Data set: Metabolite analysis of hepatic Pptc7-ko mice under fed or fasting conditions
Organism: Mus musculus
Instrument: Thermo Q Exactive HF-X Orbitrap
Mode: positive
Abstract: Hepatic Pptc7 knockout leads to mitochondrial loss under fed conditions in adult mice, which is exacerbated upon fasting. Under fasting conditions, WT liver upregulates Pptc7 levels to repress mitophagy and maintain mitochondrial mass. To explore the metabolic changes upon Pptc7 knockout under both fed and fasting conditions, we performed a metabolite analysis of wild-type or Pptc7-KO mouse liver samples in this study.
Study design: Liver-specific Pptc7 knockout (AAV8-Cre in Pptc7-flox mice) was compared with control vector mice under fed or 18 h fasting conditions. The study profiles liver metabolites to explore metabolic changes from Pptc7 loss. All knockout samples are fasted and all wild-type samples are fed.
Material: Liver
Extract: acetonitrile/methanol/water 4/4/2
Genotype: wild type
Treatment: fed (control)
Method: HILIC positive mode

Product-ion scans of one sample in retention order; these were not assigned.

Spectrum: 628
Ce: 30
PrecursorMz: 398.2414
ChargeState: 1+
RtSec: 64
productMz: [398.2417, 398.4356]
intensity: [100, 1]

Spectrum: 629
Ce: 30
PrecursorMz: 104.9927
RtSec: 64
productMz: [78.1127, 79.0309, 85.0854, 88.0379, 97.9345, 103.0547]
intensity: [71, 80, 75, 69, 74, 100]

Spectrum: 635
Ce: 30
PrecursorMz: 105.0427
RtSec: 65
productMz: [59.0691, 61.0392, 79.0548, 83.0029, 103.0545]
intensity: [59, 66, 100, 63, 90]

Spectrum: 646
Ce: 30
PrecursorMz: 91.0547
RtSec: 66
productMz: [65.0393, 91.0549]
intensity: [18, 100]

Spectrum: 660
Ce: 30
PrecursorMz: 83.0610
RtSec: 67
productMz: [55.0550, 56.0502, 83.0610]
intensity: [3, 4, 100]

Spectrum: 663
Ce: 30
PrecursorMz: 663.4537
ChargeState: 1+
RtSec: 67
productMz: [57.0706, 383.1407, 439.2034, 495.2661, 551.3287]
intensity: [3, 8, 42, 100, 14]

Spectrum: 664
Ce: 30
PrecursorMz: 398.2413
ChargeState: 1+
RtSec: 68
productMz: [398.2416, 398.4351]
intensity: [100, 1]

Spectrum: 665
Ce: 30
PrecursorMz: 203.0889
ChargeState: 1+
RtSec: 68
productMz: [72.0815, 86.0970, 115.9544, 203.0891]
intensity: [1, 7, 1, 100]

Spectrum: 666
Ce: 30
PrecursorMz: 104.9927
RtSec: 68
productMz: [79.0550, 79.1152]
intensity: [100, 63]

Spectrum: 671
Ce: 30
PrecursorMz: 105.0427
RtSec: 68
productMz: [77.8911, 79.0549, 105.0452]
intensity: [72, 83, 100]

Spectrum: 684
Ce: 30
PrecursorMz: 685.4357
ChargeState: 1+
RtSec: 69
productMz: [670.4130, 685.4360]
intensity: [1, 100]

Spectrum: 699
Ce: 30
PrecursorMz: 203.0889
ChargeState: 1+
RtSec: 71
productMz: [72.0815, 86.0969, 115.9545, 203.0891]
intensity: [3, 1, 1, 100]

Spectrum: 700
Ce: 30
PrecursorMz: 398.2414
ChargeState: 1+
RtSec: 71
productMz: [398.2415, 398.4352]
intensity: [100, 1]

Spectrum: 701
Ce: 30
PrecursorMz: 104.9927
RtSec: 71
productMz: [54.0820, 79.0548, 100.8796, 101.9939]
intensity: [61, 100, 70, 84]

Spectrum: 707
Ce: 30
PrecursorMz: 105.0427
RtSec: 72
productMz: [50.0187, 64.0185, 65.8985, 74.0307]
intensity: [100, 83, 100, 83]

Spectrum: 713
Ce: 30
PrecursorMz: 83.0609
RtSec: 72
productMz: [55.0550, 56.0502, 83.0610]
intensity: [1, 4, 100]

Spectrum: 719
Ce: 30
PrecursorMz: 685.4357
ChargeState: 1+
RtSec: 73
productMz: [670.4115, 685.4360]
intensity: [1, 100]

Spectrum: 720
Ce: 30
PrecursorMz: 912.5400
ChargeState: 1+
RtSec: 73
productMz: [136.0620, 250.0937]
intensity: [98, 100]

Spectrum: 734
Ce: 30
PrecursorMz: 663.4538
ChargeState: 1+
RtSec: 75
productMz: [57.0706, 383.1407, 439.2034, 495.2661, 551.3287]
intensity: [2, 8, 43, 100, 13]

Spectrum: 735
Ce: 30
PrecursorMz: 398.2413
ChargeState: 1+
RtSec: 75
productMz: [398.2417, 398.4351]
intensity: [100, 1]

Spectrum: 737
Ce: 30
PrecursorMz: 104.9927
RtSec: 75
productMz: [79.0549, 95.9717]
intensity: [100, 92]

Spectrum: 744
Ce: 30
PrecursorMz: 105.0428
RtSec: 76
productMz: [60.9215, 86.0104]
intensity: [85, 100]

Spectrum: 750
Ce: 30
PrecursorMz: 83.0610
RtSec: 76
productMz: [55.0550, 56.0503, 83.0611]
intensity: [1, 6, 100]

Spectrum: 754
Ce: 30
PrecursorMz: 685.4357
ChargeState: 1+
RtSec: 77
productMz: [670.4138, 685.4360]
intensity: [1, 100]

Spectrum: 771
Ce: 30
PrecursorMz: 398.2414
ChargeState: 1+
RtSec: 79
productMz: [398.2419, 398.4356]
intensity: [100, 1]

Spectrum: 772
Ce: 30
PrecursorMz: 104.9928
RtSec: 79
productMz: [61.0114, 67.0152]
intensity: [100, 50]

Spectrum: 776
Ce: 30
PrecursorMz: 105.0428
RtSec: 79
productMz: [56.1784, 58.0891, 59.4810, 59.7317, 59.8059, 68.2594, 77.2133, 80.7609]
intensity: [80, 87, 78, 73, 71, 100, 77, 86]

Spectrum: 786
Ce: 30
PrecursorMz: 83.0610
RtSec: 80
productMz: [55.0550, 56.0502, 83.0611]
intensity: [1, 5, 100]

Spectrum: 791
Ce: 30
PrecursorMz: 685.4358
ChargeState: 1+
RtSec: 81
productMz: [670.4116, 685.4357]
intensity: [1, 100]

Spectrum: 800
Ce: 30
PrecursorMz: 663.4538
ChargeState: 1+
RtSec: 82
productMz: [57.0706, 383.1407, 439.2033, 495.2660, 551.3285]
intensity: [3, 8, 43, 100, 14]
